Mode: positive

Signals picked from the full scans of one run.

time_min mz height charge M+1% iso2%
4.41 841.144 3.1e1 - - -
4.41 842.136 1.0e1 - - -
4.41 559.059 2.0e1 1 35 -
4.41 420.567 6.1e0 - - -
4.42 663.144 3.2e1 - - -
4.42 1271.336 1.3e1 - - -
4.43 219.107 2.9e1 - - -
4.44 115.968 7.1e0 - - -
4.45 111.526 6.1e0 - - -
4.47 736.759 1.9e1 - - -
4.47 130.012 8.1e0 - - -
4.48 611.172 3.7e1 - - -
4.48 593.169 3.3e1 - - -
4.49 110.019 8.1e0 - - -
4.50 186.959 2.7e1 - - -
4.50 737.101 2.3e1 - - -
4.51 577.152 2.1e1 - - -
4.51 741.222 4.1e0 - - -
4.52 141.964 3.4e1 - - -
4.52 126.960 8.3e0 - - -
4.53 579.192 3.5e1 - - -
4.54 128.954 3.5e1 - - -
4.55 637.183 1.0e1 - - -
4.55 100.512 8.8e0 - - -
4.56 111.988 1.3e1 - - -
4.57 609.187 4.0e1 1 38 -
4.57 112.020 1.5e1 - - -
4.57 235.186 6.4e0 - - -
4.58 110.022 1.1e1 - - -
4.60 536.224 1.4e1 - - -
4.62 163.138 3.4e1 - - -
4.62 356.241 2.4e1 - - -
4.62 241.892 4.1e0 - - -
4.63 481.239 1.2e1 - - -
4.63 143.108 1.1e1 - - -
4.64 596.178 3.0e1 - - -
4.64 521.216 2.3e1 - - -
4.64 233.089 2.0e1 - - -
4.64 611.173 1.8e1 - - -
4.65 594.155 2.5e1 - - -
4.65 137.064 2.1e1 - - -
4.66 114.974 8.8e0 - - -
4.67 561.163 9.1e0 - - -
4.68 165.056 1.3e1 - - -
4.68 667.186 1.1e1 - - -
4.69 625.191 2.8e1 - - -
4.69 540.258 2.5e1 - - -
4.69 112.018 1.5e1 - - -
4.71 130.009 8.1e0 - - -
4.72 156.968 1.0e1 - - -
4.72 139.991 8.1e0 - - -
4.74 831.256 2.5e1 - - -
4.74 111.984 1.2e1 - - -
4.74 100.511 1.0e1 - - -
4.76 158.008 1.7e1 - - -
4.76 112.023 1.6e1 - - -
4.78 597.176 5.1e0 - - -
4.79 128.959 3.3e1 - - -
4.79 186.964 2.9e1 - - -
4.79 169.985 9.1e0 - - -
4.79 128.956 4.0e1 - - -
4.79 114.971 1.2e1 - - -
4.82 625.199 2.4e1 - - -
4.82 115.972 1.2e1 - - -
4.83 147.049 3.3e1 - - -
4.84 428.081 2.8e1 1 32 -
4.84 763.195 2.1e1 1 38 -
4.84 679.108 1.9e1 - - -
4.85 813.191 2.7e1 - - -
4.85 1625.376 2.7e1 - - -
4.85 191.142 5.6e0 - - -
4.85 1256.212 4.1e0 - - -
4.85 1594.370 3.1e1 1 148 -
4.85 796.132 2.1e1 - - -
4.85 1257.256 4.9e0 - - -
4.86 797.681 3.7e1 2 109 -
4.86 1564.370 2.9e1 - - -
4.86 771.660 1.7e1 - - -
4.86 414.073 1.3e1 - - -
4.86 1211.240 6.1e0 - - -
4.86 836.154 6.1e0 - - -
4.87 824.640 9.1e0 - - -
4.87 209.153 7.1e0 - - -
4.89 158.005 1.9e1 - - -
4.89 648.101 1.8e1 - - -
4.89 626.309 1.2e1 - - -
4.90 509.132 3.5e1 - - -
4.90 625.175 2.8e1 - - -
4.90 171.996 1.0e1 - - -
4.91 115.969 8.1e0 - - -
4.93 112.017 2.3e1 - - -
4.93 607.178 9.1e0 - - -
4.94 186.959 3.1e1 - - -
4.94 114.971 7.1e0 - - -
4.94 111.523 5.1e0 - - -
4.95 581.171 2.6e1 - - -
4.96 567.188 3.7e1 - - -
4.96 102.101 5.1e0 - - -
4.96 568.180 1.2e1 - - -
4.97 495.144 2.0e1 - - -
4.97 154.991 1.1e1 - - -
4.98 111.985 1.3e1 - - -
5.01 112.016 1.7e1 - - -
5.01 802.252 1.5e1 - - -
5.03 493.143 2.4e1 - - -
5.03 624.292 2.3e1 - - -
5.03 569.322 2.3e1 - - -
5.04 594.278 4.1e1 - - -
5.04 534.231 1.5e1 - - -
5.04 158.006 1.4e1 - - -
5.04 145.936 1.1e1 - - -
5.05 117.967 4.1e0 - - -
5.06 111.991 1.8e1 - - -
5.07 112.022 1.9e1 - - -
5.07 100.510 9.8e0 - - -
5.07 114.976 1.3e1 - - -
5.07 756.703 4.1e0 - - -
5.08 580.164 1.1e1 - - -
5.09 112.017 1.4e1 - - -
5.09 467.033 5.1e0 - - -
5.10 127.046 1.5e1 - - -
5.10 351.082 1.0e1 - - -
5.10 117.941 5.6e0 - - -
5.11 163.065 1.6e1 - - -
5.11 145.050 1.3e1 - - -
5.12 177.057 8.1e0 - - -
5.12 184.987 5.1e0 - - -
5.12 112.975 9.1e0 - - -
5.13 787.233 3.3e1 - - -
5.13 129.959 3.0e0 - - -
5.14 788.217 1.3e1 - - -
5.14 156.970 8.9e0 - - -
5.14 145.940 8.1e0 - - -
5.16 115.963 1.1e1 - - -
5.17 655.203 1.3e1 - - -
5.18 110.018 1.3e1 - - -
5.18 114.975 1.0e1 - - -
5.19 141.965 4.1e1 - - -
5.20 111.986 1.8e1 - - -
5.20 748.274 8.1e0 - - -
5.21 433.123 2.3e1 - - -
5.21 110.022 1.4e1 - - -
5.22 786.723 1.0e1 - - -
5.23 209.162 3.9e1 - - -
5.23 186.963 2.7e1 - - -
5.23 191.148 2.0e1 - - -
5.23 100.509 8.1e0 - - -
5.23 110.523 3.0e0 - - -
5.24 891.195 2.0e1 - - -
5.24 401.172 1.7e1 - - -
5.24 550.247 1.6e1 - - -
5.26 111.520 5.1e0 - - -
5.27 452.020 9.1e0 - - -
5.27 605.093 8.1e0 - - -
5.28 537.278 9.1e0 - - -
5.28 819.254 5.1e0 - - -
5.29 101.064 9.1e0 - - -
5.29 767.284 7.1e0 - - -
5.29 1532.334 2.5e1 - - -
5.30 830.200 1.9e1 - - -
5.30 792.623 8.2e0 - - -
5.30 731.247 8.1e0 - - -
5.32 112.019 1.5e1 - - -
5.33 114.972 1.3e1 - - -
5.34 191.149 3.1e1 - - -
5.34 416.272 1.9e1 - - -
5.34 149.138 1.4e1 - - -
5.35 195.146 3.2e1 - - -
5.36 465.227 2.5e1 - - -
5.37 169.987 1.3e1 - - -
5.37 102.095 8.1e0 - - -
5.38 520.247 3.3e1 - - -
5.38 836.281 1.3e1 - - -
5.38 130.020 7.1e0 - - -
5.39 837.268 9.1e0 - - -
5.40 186.961 3.3e1 - - -
5.40 110.021 1.9e1 - - -
5.41 141.964 3.4e1 - - -
5.41 111.523 8.1e0 - - -
5.44 465.239 2.4e1 - - -
5.45 111.984 1.5e1 - - -
5.45 156.974 1.2e1 - - -
5.46 131.980 5.1e0 - - -
5.49 112.520 5.1e0 - - -
5.50 331.088 3.6e1 - - -
5.50 158.007 1.8e1 - - -
5.50 182.980 9.8e0 - - -
5.50 112.959 9.6e0 - - -
5.50 833.251 4.1e1 - - -
5.50 100.511 1.1e1 - - -
5.50 145.939 1.0e1 - - -
5.50 102.090 7.1e0 - - -
5.51 714.225 2.3e1 - - -
5.52 671.210 1.8e1 - - -
5.55 209.085 9.1e0 - - -
5.56 715.207 2.1e1 - - -
5.56 557.183 3.5e1 - - -
5.56 666.226 1.9e1 - - -
5.57 511.207 9.1e0 - - -
5.57 143.966 7.1e0 - - -
5.57 442.266 4.1e0 - - -
5.59 112.021 2.2e1 - - -
5.59 100.512 9.1e0 - - -
5.60 114.972 8.1e0 - - -
5.60 581.197 6.1e0 - - -
5.61 142.983 5.0e0 - - -
5.61 141.967 3.5e1 - - -
5.61 625.182 6.7e0 - - -
5.62 149.023 5.1e0 - - -
5.62 127.969 4.1e0 - - -
5.65 564.303 1.4e1 - - -
5.65 114.974 8.1e0 - - -
5.66 563.291 1.8e1 - - -
5.68 115.968 1.6e1 - - -
5.69 186.963 3.9e1 - - -
5.69 568.182 1.6e1 - - -
5.69 102.100 7.8e0 - - -
5.70 659.171 2.2e1 - - -
5.70 569.222 8.1e0 - - -
5.71 139.987 1.1e1 - - -
5.72 112.965 9.1e0 - - -
5.72 209.080 5.1e0 - - -
5.72 102.131 4.1e0 - - -
5.73 130.013 7.1e0 - - -
5.73 774.247 5.8e0 - - -
5.75 126.962 9.1e0 - - -
5.76 145.936 1.2e1 - - -
5.77 102.027 8.0e0 - - -
5.79 112.521 4.1e0 - - -
5.81 580.138 1.9e1 - - -
5.81 130.020 6.3e0 - - -
5.82 186.961 3.2e1 - - -
5.83 110.522 4.1e0 - - -
5.83 1125.115 4.1e0 - - -
5.83 115.967 1.4e1 - - -
5.84 100.510 1.1e1 - - -
5.85 210.029 2.0e1 - - -
5.86 227.033 2.3e1 - - -
5.86 165.026 7.1e0 - - -
5.88 139.041 3.8e1 - - -
5.89 121.031 2.8e1 - - -
5.89 237.966 3.9e1 - - -
5.89 171.154 1.0e1 - - -
5.91 110.021 2.2e1 - - -
5.91 139.992 1.0e1 - - -
5.91 801.227 6.1e0 - - -
5.94 158.008 1.6e1 - - -
5.94 1286.181 1.6e1 - - -
5.94 169.983 1.3e1 - - -
5.96 186.965 4.1e1 - - -
5.96 100.512 1.0e1 - - -
5.97 171.996 1.2e1 - - -
5.99 117.967 1.2e1 - - -
5.99 156.973 1.2e1 - - -
6.00 182.975 1.2e1 - - -
6.00 130.013 7.1e0 - - -
6.01 111.982 1.6e1 - - -
6.01 112.965 1.3e1 - - -
6.03 112.018 2.3e1 - - -
6.03 469.121 1.4e1 - - -
6.04 700.205 3.9e1 - - -
6.04 145.936 1.4e1 - - -
6.04 110.022 1.3e1 - - -
6.05 156.976 1.3e1 - - -
6.05 169.982 1.7e1 - - -
6.06 143.968 1.0e1 - - -
6.06 142.969 6.1e0 - - -
6.07 659.209 3.0e1 - - -
6.07 775.229 2.0e1 - - -
6.08 139.026 4.7e0 - - -
6.09 158.005 1.6e1 - - -
6.10 114.978 9.6e0 - - -
6.11 182.995 1.2e1 - - -
6.11 159.968 1.2e1 - - -
6.12 141.965 4.1e1 - - -
6.13 186.966 3.3e1 - - -
6.13 139.997 6.6e0 - - -
6.13 110.523 4.1e0 - - -
6.15 143.961 8.1e0 - - -
6.15 236.938 5.1e0 - - -
6.16 154.991 1.2e1 - - -
6.16 241.893 1.2e1 - - -
6.16 102.091 4.1e0 - - -
6.16 111.523 1.0e1 - - -
6.18 117.963 9.2e0 - - -
6.19 111.985 1.9e1 - - -
6.19 145.929 1.4e1 - - -
6.20 761.248 8.1e0 - - -
6.20 113.018 4.1e0 - - -
6.21 102.013 8.1e0 - - -
6.22 110.023 1.8e1 - - -
6.23 100.510 1.2e1 - - -
6.23 171.993 9.1e0 - - -
6.23 1048.638 9.1e0 - - -
6.24 112.959 1.2e1 - - -
6.24 258.891 6.1e0 - - -
6.26 241.888 1.0e1 - - -
6.27 111.984 2.1e1 - - -
6.28 509.157 9.1e0 - - -
6.30 161.138 2.5e1 - - -
6.30 112.016 2.3e1 - - -
6.30 714.293 2.1e1 - - -
6.30 111.524 1.3e1 - - -
6.30 806.340 7.8e0 - - -
6.31 481.320 3.5e1 - - -
6.31 100.513 1.6e1 - - -
6.31 130.013 7.1e0 - - -
6.31 102.012 6.1e0 - - -
6.32 399.214 2.4e1 - - -
6.33 139.988 1.2e1 - - -
6.33 428.139 1.0e1 - - -
6.34 143.959 1.1e1 - - -
6.35 117.933 6.1e0 - - -
6.37 186.965 3.8e1 - - -
6.38 874.196 3.7e1 - - -
6.38 111.519 6.4e0 - - -
6.38 102.097 6.1e0 - - -
6.39 874.184 3.7e1 - - -
6.39 281.239 2.4e1 - - -
6.40 556.158 3.7e1 - - -
6.40 255.213 3.1e1 - - -
6.40 764.232 2.5e1 - - -
6.40 145.937 1.4e1 - - -
6.40 159.967 1.4e1 - - -
6.41 158.004 1.7e1 - - -
6.42 110.021 1.5e1 - - -
6.43 117.941 7.1e0 - - -
6.44 169.982 1.7e1 - - -
6.45 729.212 3.4e1 - - -
6.46 419.105 2.6e1 - - -
6.46 130.014 1.2e1 - - -
6.46 114.974 7.4e0 - - -
6.46 112.521 5.1e0 - - -
6.47 405.120 1.4e1 - - -
6.47 139.991 1.1e1 - - -
6.47 847.243 6.1e0 - - -
6.48 127.973 4.1e0 - - -
6.49 111.521 9.7e0 - - -
6.50 143.962 1.0e1 - - -
6.50 557.158 5.1e0 - - -
6.52 131.967 4.1e0 - - -
6.54 699.217 6.7e0 - - -
6.56 114.975 1.4e1 - - -
6.56 159.971 1.2e1 - - -
6.56 184.994 6.1e0 - - -
6.56 140.998 5.1e0 - - -
6.58 156.974 1.3e1 - - -
6.58 169.981 8.1e0 - - -
6.59 550.307 1.3e1 - - -
6.59 111.516 8.4e0 - - -
6.60 100.509 1.2e1 - - -
6.60 801.326 1.1e1 - - -
6.61 110.022 2.3e1 - - -
6.61 115.967 1.7e1 - - -
6.61 566.218 6.9e0 - - -
6.62 764.408 1.5e1 - - -
6.62 111.522 9.1e0 - - -
6.63 729.379 1.6e1 - - -
6.63 139.993 1.2e1 - - -
6.64 100.512 1.4e1 - - -
6.64 112.965 1.0e1 - - -
6.65 102.016 1.0e1 - - -
6.65 769.328 5.1e0 - - -
6.68 114.973 1.1e1 - - -
6.68 149.956 7.1e0 - - -
6.71 111.990 2.0e1 - - -
6.71 187.962 6.4e0 - - -
6.71 149.029 4.1e0 - - -
6.72 303.880 1.1e1 - - -
6.72 111.523 9.1e0 - - -
6.73 558.192 5.1e0 - - -
6.74 115.965 1.6e1 - - -
6.75 147.970 7.1e0 - - -
6.76 493.146 4.1e0 - - -
6.76 127.970 6.1e0 - - -
6.78 112.019 2.7e1 - - -
6.78 159.971 1.1e1 - - -
6.78 144.987 7.1e0 - - -
6.79 185.982 5.1e0 - - -
6.80 100.019 5.1e0 - - -
6.83 675.217 3.0e0 - - -
6.84 117.938 7.1e0 - - -
6.84 100.014 6.1e0 - - -
6.85 115.970 1.5e1 - - -
6.87 851.297 3.0e0 - - -
6.88 114.976 1.5e1 - - -
6.88 169.979 1.4e1 - - -
6.88 143.048 6.1e0 - - -
6.88 149.030 4.1e0 - - -
6.90 112.518 5.1e0 - - -
6.90 129.953 4.1e0 - - -
6.90 131.978 4.1e0 - - -
6.90 492.143 3.0e0 - - -
6.91 155.000 1.5e1 - - -
6.91 137.986 6.1e0 - - -
6.91 690.361 3.0e0 - - -
6.92 1461.297 5.1e0 - - -
6.93 102.095 7.9e0 - - -
6.94 112.021 3.1e1 - - -
6.95 112.019 3.3e1 - - -
